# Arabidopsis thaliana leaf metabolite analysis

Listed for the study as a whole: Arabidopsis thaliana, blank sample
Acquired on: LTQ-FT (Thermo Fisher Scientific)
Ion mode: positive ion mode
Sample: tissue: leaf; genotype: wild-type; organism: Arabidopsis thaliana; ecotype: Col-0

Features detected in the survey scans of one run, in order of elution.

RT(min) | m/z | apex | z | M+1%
4.39 | 609.236 | 4.2e3 | - | -
4.41 | 1185.650 | 1.4e4 | 1 | 50
4.42 | 818.914 | 2.0e4 | - | -
4.42 | 1118.723 | 8.0e3 | - | -
4.44 | 311.995 | 2.2e4 | - | -
4.44 | 267.951 | 1.8e4 | - | -
4.44 | 1121.173 | 1.4e4 | - | -
4.44 | 570.826 | 1.2e4 | - | -
4.56 | 608.268 | 1.3e4 | - | -
4.58 | 570.827 | 1.3e4 | - | -
4.65 | 224.945 | 5.8e3 | - | -
4.65 | 609.312 | 5.5e3 | - | -
4.65 | 265.956 | 4.9e3 | - | -
4.67 | 1141.659 | 1.2e4 | - | -
4.67 | 553.930 | 1.2e4 | - | -
4.67 | 1124.628 | 9.3e3 | - | -
4.69 | 1361.761 | 1.3e4 | - | -
4.69 | 810.466 | 1.1e4 | - | -
4.69 | 1120.670 | 1.1e4 | 2 | 183
4.69 | 309.993 | 6.4e3 | - | -
4.70 | 553.270 | 5.6e3 | - | -
4.70 | 810.360 | 4.4e3 | - | -
4.72 | 1101.644 | 3.2e4 | - | -
4.72 | 1118.722 | 1.2e4 | - | -
4.73 | 1103.648 | 1.1e4 | - | -
4.75 | 308.003 | 1.1e4 | - | -
4.75 | 311.001 | 1.0e4 | - | -
4.83 | 810.997 | 8.2e3 | - | -
4.92 | 609.326 | 5.3e3 | - | -
5.09 | 858.521 | 1.9e4 | - | -
5.09 | 568.679 | 1.4e4 | - | -
5.11 | 432.746 | 3.4e4 | - | -
5.11 | 516.708 | 2.6e4 | - | -
5.11 | 296.813 | 2.2e4 | - | -
5.11 | 768.593 | 2.2e4 | - | -
5.11 | 736.602 | 1.9e4 | - | -
5.11 | 394.790 | 1.9e4 | - | -
5.11 | 890.509 | 1.8e4 | - | -
5.11 | 206.886 | 1.6e4 | - | -
5.11 | 820.565 | 1.4e4 | - | -
